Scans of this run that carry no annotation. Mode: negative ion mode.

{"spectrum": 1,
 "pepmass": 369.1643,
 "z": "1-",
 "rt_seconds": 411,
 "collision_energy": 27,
 "mass_to_charge": [137.095, 139.109, 140.087, 269.003, 272.990, 295.011, 302.986, 342.974, 352.931, 369.165],
 "rel": [14, 18, 14, 16, 20, 20, 15, 18, 23, 1000]}

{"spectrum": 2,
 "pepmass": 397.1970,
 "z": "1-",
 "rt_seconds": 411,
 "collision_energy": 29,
 "mass_to_charge": [113.017, 222.997, 234.973, 239.143, 266.981, 290.976, 290.997, 295.948, 318.975, 397.196],
 "rel": [42, 35, 36, 42, 37, 61, 37, 44, 41, 1000]}

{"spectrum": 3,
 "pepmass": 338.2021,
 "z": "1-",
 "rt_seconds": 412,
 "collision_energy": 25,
 "mass_to_charge": [120.985, 158.032, 183.001, 184.006, 262.143, 270.993, 278.975, 290.976, 303.233, 321.112],
 "rel": [664, 461, 1000, 686, 414, 433, 547, 481, 577, 809]}

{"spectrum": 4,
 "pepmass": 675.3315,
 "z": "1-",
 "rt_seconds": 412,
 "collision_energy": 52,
 "mass_to_charge": [108.978, 112.990, 152.031, 172.106, 236.984, 254.175, 295.009, 306.988, 312.985, 641.845],
 "rel": [1000, 688, 387, 506, 366, 407, 380, 438, 351, 368]}

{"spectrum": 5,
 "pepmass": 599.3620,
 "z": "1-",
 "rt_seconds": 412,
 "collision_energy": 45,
 "mass_to_charge": [100.931, 112.983, 114.897, 123.993, 175.020, 248.744, 255.097, 257.020, 416.987, 599.361],
 "rel": [18, 13, 11, 16, 17, 11, 17, 16, 14, 1000]}

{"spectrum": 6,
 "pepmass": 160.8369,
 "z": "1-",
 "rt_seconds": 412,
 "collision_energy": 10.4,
 "mass_to_charge": [116.907, 116.925, 116.993, 143.858, 160.833],
 "rel": [192, 161, 624, 77, 1000]}

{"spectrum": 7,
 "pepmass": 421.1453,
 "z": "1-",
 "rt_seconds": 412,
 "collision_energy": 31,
 "mass_to_charge": [110.056, 112.984, 130.984, 194.983, 203.973, 299.025, 316.971, 380.932, 381.973, 403.919],
 "rel": [1000, 986, 654, 859, 679, 834, 759, 810, 641, 768]}

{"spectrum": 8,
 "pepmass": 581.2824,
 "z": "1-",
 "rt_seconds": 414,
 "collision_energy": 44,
 "mass_to_charge": [113.019, 170.981, 182.981, 184.980, 218.970, 245.002, 268.970, 313.983, 337.175, 378.002],
 "rel": [941, 826, 774, 811, 799, 753, 987, 798, 836, 1000]}

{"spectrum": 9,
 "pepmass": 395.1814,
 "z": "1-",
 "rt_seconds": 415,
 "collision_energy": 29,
 "mass_to_charge": [113.017, 132.988, 202.941, 216.985, 248.988, 268.979, 300.979, 339.162, 387.745, 395.179],
 "rel": [102, 64, 55, 61, 56, 106, 57, 52, 54, 1000]}

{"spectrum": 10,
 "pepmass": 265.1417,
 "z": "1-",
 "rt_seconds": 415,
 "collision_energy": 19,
 "mass_to_charge": [116.985, 119.009, 179.137, 218.975, 240.982, 244.977, 244.997, 246.976, 246.994, 265.141],
 "rel": [41, 42, 43, 33, 35, 46, 48, 50, 42, 1000]}

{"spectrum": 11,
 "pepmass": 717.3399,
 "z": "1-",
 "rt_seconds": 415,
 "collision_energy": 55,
 "mass_to_charge": [102.953, 104.949, 120.993, 166.050, 224.011, 599.279, 599.361, 600.368, 601.362, 602.301],
 "rel": [1000, 278, 55, 313, 40, 56, 406, 129, 36, 38]}

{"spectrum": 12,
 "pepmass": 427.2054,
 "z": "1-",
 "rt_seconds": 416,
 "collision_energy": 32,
 "mass_to_charge": [104.987, 189.996, 252.972, 277.981, 340.973, 367.155, 369.161, 370.143, 370.170, 427.205],
 "rel": [21, 28, 25, 21, 35, 27, 104, 34, 43, 1000]}

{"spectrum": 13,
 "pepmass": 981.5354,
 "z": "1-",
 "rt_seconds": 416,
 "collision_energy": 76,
 "mass_to_charge": [367.150, 368.154, 369.165, 370.103, 370.167, 371.173],
 "rel": [667, 176, 1000, 23, 144, 28]}

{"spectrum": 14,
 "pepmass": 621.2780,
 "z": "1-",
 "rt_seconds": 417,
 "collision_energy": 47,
 "mass_to_charge": [113.019, 130.976, 143.037, 148.999, 210.066, 244.984, 282.110, 316.976, 341.202, 352.996],
 "rel": [542, 543, 542, 1000, 531, 432, 472, 417, 388, 452]}

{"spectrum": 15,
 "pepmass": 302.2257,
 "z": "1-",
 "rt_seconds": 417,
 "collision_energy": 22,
 "mass_to_charge": [116.989, 120.064, 178.990, 181.154, 199.163, 216.971, 216.986, 255.001, 282.970, 287.163],
 "rel": [259, 222, 194, 419, 1000, 312, 250, 177, 263, 209]}

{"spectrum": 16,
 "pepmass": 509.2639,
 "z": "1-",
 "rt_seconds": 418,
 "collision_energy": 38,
 "mass_to_charge": [101.022, 113.020, 114.024, 117.016, 131.997, 175.020, 304.974, 304.998, 493.265, 509.265],
 "rel": [75, 1000, 55, 49, 54, 114, 74, 55, 56, 469]}

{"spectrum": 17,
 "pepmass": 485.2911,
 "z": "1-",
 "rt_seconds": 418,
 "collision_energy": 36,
 "mass_to_charge": [113.019, 114.994, 187.851, 200.144, 302.976, 316.978, 322.986, 332.970, 340.972, 427.205],
 "rel": [1000, 626, 572, 767, 911, 523, 979, 617, 589, 961]}

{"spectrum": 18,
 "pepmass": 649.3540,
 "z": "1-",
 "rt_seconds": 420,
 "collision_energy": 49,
 "mass_to_charge": [166.049, 167.051, 599.363, 600.366, 601.363],
 "rel": [298, 33, 1000, 426, 62]}

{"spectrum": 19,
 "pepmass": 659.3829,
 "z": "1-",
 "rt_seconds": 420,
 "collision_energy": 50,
 "mass_to_charge": [166.049, 167.051, 168.046, 599.359, 600.365],
 "rel": [1000, 53, 50, 70, 40]}

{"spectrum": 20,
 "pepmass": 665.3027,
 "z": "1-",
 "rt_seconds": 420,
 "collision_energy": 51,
 "mass_to_charge": [113.016, 146.055, 155.030, 237.113, 247.010, 280.003, 301.200, 365.013, 426.948, 562.998],
 "rel": [532, 971, 591, 986, 1000, 552, 570, 556, 705, 880]}

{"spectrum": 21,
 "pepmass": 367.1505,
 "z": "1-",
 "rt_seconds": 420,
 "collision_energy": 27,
 "mass_to_charge": [150.978, 184.988, 194.067, 221.149, 265.139, 302.948, 307.954, 328.910, 348.966, 367.150],
 "rel": [53, 59, 43, 51, 59, 43, 50, 63, 71, 1000]}

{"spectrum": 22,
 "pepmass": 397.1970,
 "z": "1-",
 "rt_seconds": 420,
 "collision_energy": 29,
 "mass_to_charge": [158.979, 173.077, 206.980, 253.982, 330.970, 330.998, 332.975, 355.137, 378.976, 397.196],
 "rel": [37, 45, 32, 24, 28, 25, 28, 28, 30, 1000]}

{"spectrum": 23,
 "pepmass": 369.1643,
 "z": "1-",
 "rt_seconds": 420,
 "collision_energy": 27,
 "mass_to_charge": [123.004, 140.991, 203.141, 230.877, 259.959, 262.002, 297.947, 328.976, 329.981, 369.165],
 "rel": [25, 23, 25, 31, 27, 27, 25, 59, 27, 1000]}

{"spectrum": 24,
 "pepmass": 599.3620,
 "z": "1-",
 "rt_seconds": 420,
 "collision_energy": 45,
 "mass_to_charge": [143.099, 152.006, 152.036, 209.090, 250.100, 251.849, 268.134, 293.815, 400.985, 599.361],
 "rel": [13, 8, 14, 15, 10, 11, 11, 10, 8, 1000]}

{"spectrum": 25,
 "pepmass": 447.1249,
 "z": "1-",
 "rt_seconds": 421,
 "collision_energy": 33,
 "mass_to_charge": [148.996, 158.921, 179.004, 191.129, 196.900, 278.982, 322.974, 326.980, 417.115, 447.125],
 "rel": [182, 30, 24, 24, 28, 21, 21, 28, 21, 1000]}

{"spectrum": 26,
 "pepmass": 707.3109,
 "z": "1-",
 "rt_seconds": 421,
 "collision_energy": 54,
 "mass_to_charge": [110.986, 113.017, 166.047, 265.141, 298.970, 359.140, 360.963, 599.353, 600.316, 600.359],
 "rel": [277, 313, 842, 243, 237, 236, 241, 1000, 417, 583]}

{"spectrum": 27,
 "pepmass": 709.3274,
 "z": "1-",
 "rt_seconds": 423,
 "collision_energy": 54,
 "mass_to_charge": [166.050, 170.879, 216.893, 224.006, 246.949, 599.358, 600.294, 600.375, 601.353, 619.294],
 "rel": [1000, 331, 342, 336, 715, 871, 485, 629, 462, 577]}

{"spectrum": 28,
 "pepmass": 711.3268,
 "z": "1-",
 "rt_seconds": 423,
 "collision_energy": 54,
 "mass_to_charge": [249.144, 258.994, 263.966, 265.098, 265.141, 328.157, 346.173, 395.157, 404.977, 601.363],
 "rel": [284, 287, 293, 348, 1000, 282, 382, 254, 304, 242]}

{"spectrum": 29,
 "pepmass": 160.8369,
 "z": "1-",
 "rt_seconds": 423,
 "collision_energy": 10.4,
 "mass_to_charge": [116.928, 125.859, 143.967],
 "rel": [1000, 579, 773]}

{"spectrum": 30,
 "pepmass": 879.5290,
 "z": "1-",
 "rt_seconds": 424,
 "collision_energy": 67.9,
 "mass_to_charge": [265.141, 266.143, 267.138],
 "rel": [1000, 142, 74]}

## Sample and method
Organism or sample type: Homo sapiens
Instrument: Agilent 6550 QTOF
This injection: material: follicular fluid; method: RPLC negative mode; sample source: Follicular fluid; fertility status: Control
Dataset: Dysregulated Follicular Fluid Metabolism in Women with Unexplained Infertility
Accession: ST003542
